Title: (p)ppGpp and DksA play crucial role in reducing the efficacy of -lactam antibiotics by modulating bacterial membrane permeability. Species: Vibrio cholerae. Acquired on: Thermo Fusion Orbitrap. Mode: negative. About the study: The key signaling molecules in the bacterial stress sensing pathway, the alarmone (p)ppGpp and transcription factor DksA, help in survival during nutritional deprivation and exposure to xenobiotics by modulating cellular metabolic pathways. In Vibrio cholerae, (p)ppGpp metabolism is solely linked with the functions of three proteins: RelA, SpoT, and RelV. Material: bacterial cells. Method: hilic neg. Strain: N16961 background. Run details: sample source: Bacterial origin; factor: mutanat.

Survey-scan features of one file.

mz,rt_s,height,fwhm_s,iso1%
220.046,359,2.0e4,12,-
337.063,359,1.9e4,12,-
125.900,359,1.7e4,12,-
186.041,359,1.7e4,14,-
200.056,359,1.5e4,12,-
261.987,359,1.5e4,12,-
349.019,359,1.5e4,9,-
316.152,359,1.4e4,16,-
136.862,359,1.3e4,11,-
264.966,359,1.3e4,7,-
125.899,359,1.2e4,16,-
522.072,359,8.8e3,11,-
255.110,359,6.6e3,9,-
189.052,359,6.1e3,9,-
213.150,359,5.5e3,34,-
558.065,361,5.4e4,11,-
302.534,361,5.2e4,9,-
644.031,361,4.9e4,9,-
134.865,361,4.3e4,14,-
134.866,361,3.9e4,12,-
791.084,361,3.8e4,9,-
123.902,361,3.6e4,14,-
245.971,361,3.4e4,12,-
504.934,361,2.6e4,9,-
133.423,361,2.2e4,12,-
192.991,361,2.2e4,12,-
317.039,361,2.1e4,9,-
136.863,361,2.1e4,14,-
132.607,361,2.1e4,12,-
308.099,361,2.0e4,9,-
317.099,361,1.8e4,9,-
259.971,361,1.8e4,11,-
278.088,361,1.7e4,11,-
230.067,361,1.7e4,12,-
246.062,361,1.3e4,10,-
288.120,361,1.1e4,9,-
576.965,361,1.1e4,12,-
204.086,361,1.1e4,14,-
375.019,361,1.1e4,11,-
404.059,361,1.0e4,14,-
378.098,361,1.0e4,11,-
351.998,361,8.8e3,9,-
209.009,361,8.1e3,11,-
127.897,361,5.4e3,12,-
145.577,363,5.5e4,9,-
356.016,363,4.4e4,12,-
183.971,363,3.9e4,12,-
228.049,363,3.6e4,14,-
294.083,363,3.2e4,9,-
466.978,363,2.4e4,18,-
539.009,363,2.4e4,10,-
230.007,363,2.1e4,14,-
265.995,363,1.7e4,9,-
541.025,363,1.6e4,9,-
215.104,363,1.6e4,10,-
146.150,363,1.6e4,10,-
262.057,363,1.5e4,9,-
94.066,363,1.4e4,10,-
303.951,363,1.1e4,9,-
98.956,363,1.1e4,10,-
304.914,363,9.5e3,9,-
144.066,363,9.2e3,34,-
214.033,363,8.5e3,12,-
246.021,363,6.8e3,11,-
344.040,365,5.2e4,9,-
156.067,365,5.0e4,10,-
128.016,365,5.0e4,5,-
179.020,365,3.4e4,26,-
455.098,365,3.2e4,14,19
118.998,365,2.8e4,14,-
130.039,365,2.7e4,12,-
319.925,365,2.5e4,9,-
88.988,366,5.0e4,23,-
260.089,366,4.6e4,9,-
376.065,366,4.2e4,11,-
806.343,366,4.1e4,7,-
274.105,366,3.6e4,9,-
495.101,366,2.7e4,7,-
110.985,366,2.3e4,12,-
145.014,366,2.0e4,18,-
185.057,366,1.7e4,9,-
284.054,366,1.5e4,9,-
338.026,366,1.2e4,10,-
470.564,366,1.1e4,9,-
451.977,366,1.0e4,9,-
246.017,366,9.0e3,28,-
285.050,366,7.7e3,9,-
190.036,366,6.6e3,10,-
281.979,368,5.0e4,18,-
215.067,368,3.1e4,18,-
417.092,368,2.6e4,9,-
513.123,368,2.6e4,7,-
142.051,368,1.6e4,19,-
431.105,368,1.5e4,11,-
367.149,368,1.5e4,7,-
509.731,368,1.4e4,5,-
326.980,368,1.1e4,11,-
391.956,368,9.6e3,16,-
642.166,368,8.0e3,11,-
99.045,368,7.2e3,28,-
588.656,370,5.4e4,7,43
304.115,370,4.0e4,9,-
287.018,370,3.3e4,9,-
405.092,370,2.5e4,7,-
343.020,370,2.4e4,7,-
271.034,370,2.4e4,7,-
268.916,370,2.2e4,18,-
356.990,370,1.6e4,7,-
258.986,370,1.2e4,7,-
442.053,372,5.3e4,9,-
401.026,372,4.5e4,11,-
535.586,372,4.3e4,11,34
470.047,372,4.2e4,11,-
305.028,372,3.9e4,11,-
363.034,372,2.5e4,12,-
560.145,372,2.4e4,7,-
313.044,372,2.1e4,11,-
472.063,372,1.9e4,11,-
329.031,372,1.7e4,9,-
442.554,372,1.4e4,5,-
261.073,372,1.3e4,7,-
603.661,372,1.2e4,7,-
171.077,372,1.2e4,11,-
334.126,372,1.1e4,9,-
153.991,372,1.1e4,9,-
283.105,372,1.1e4,9,-
554.062,372,1.0e4,12,-
436.966,372,9.8e3,11,-
493.108,372,9.4e3,16,-
336.973,372,7.4e3,11,-
227.104,373,5.2e4,9,-
201.088,373,5.0e4,9,-
211.001,373,3.8e4,16,-
164.039,373,3.7e4,9,-
231.099,373,2.6e4,18,-
530.069,373,2.5e4,9,-
330.605,373,1.8e4,7,-
638.031,373,1.7e4,7,-
468.992,373,1.5e4,7,-
283.070,373,1.4e4,7,-
213.088,373,1.2e4,7,-
344.075,373,1.1e4,9,-
169.877,373,1.1e4,32,-
261.002,373,1.0e4,7,-
426.022,373,8.9e3,28,-
116.972,373,8.9e3,9,-
373.982,373,7.6e3,7,-
130.051,373,7.5e3,20,-
229.083,373,6.1e3,11,-
112.040,373,5.1e3,9,-
127.051,375,4.6e4,9,-
358.055,375,3.0e4,9,-
526.998,375,2.4e4,9,-
334.952,375,2.2e4,21,-
456.032,375,1.8e4,9,-
364.945,375,1.7e4,12,-
274.034,375,1.7e4,11,-
310.994,375,1.6e4,11,-
358.998,375,1.1e4,14,-
316.981,375,1.1e4,18,-
273.002,375,1.1e4,12,-
320.110,375,1.0e4,7,-
594.964,375,9.9e3,7,-
417.021,375,9.3e3,11,-
404.105,375,8.2e3,16,-
496.987,375,7.5e3,7,-
384.994,377,5.5e4,11,-
322.045,377,5.2e4,12,-
459.031,377,4.5e4,14,-
497.092,377,3.9e4,9,-
398.026,377,3.8e4,12,-
308.978,377,3.7e4,11,-
369.000,377,3.5e4,11,-
294.963,377,2.9e4,9,-
393.044,377,2.6e4,12,-
341.026,377,2.5e4,16,-
571.128,377,2.5e4,7,-
243.039,377,2.4e4,7,-
342.984,377,2.2e4,16,-
241.012,377,2.1e4,12,-
288.997,377,1.8e4,11,-
817.038,377,1.6e4,12,-
136.964,377,1.5e4,28,-
541.035,377,1.3e4,12,-
328.937,377,1.3e4,11,-
481.097,377,1.3e4,9,-
145.098,377,1.2e4,11,-
259.072,377,1.2e4,12,-
447.031,377,8.8e3,9,-
349.018,377,8.3e3,11,-
99.009,377,7.9e3,53,-
564.953,377,7.7e3,7,-
214.012,377,7.6e3,20,-
184.986,379,4.2e4,18,-
310.958,379,4.0e4,11,-
358.948,379,3.3e4,12,-
113.035,379,3.2e4,9,-
166.975,379,3.1e4,18,-
362.051,379,2.9e4,12,-
445.016,379,2.7e4,9,-
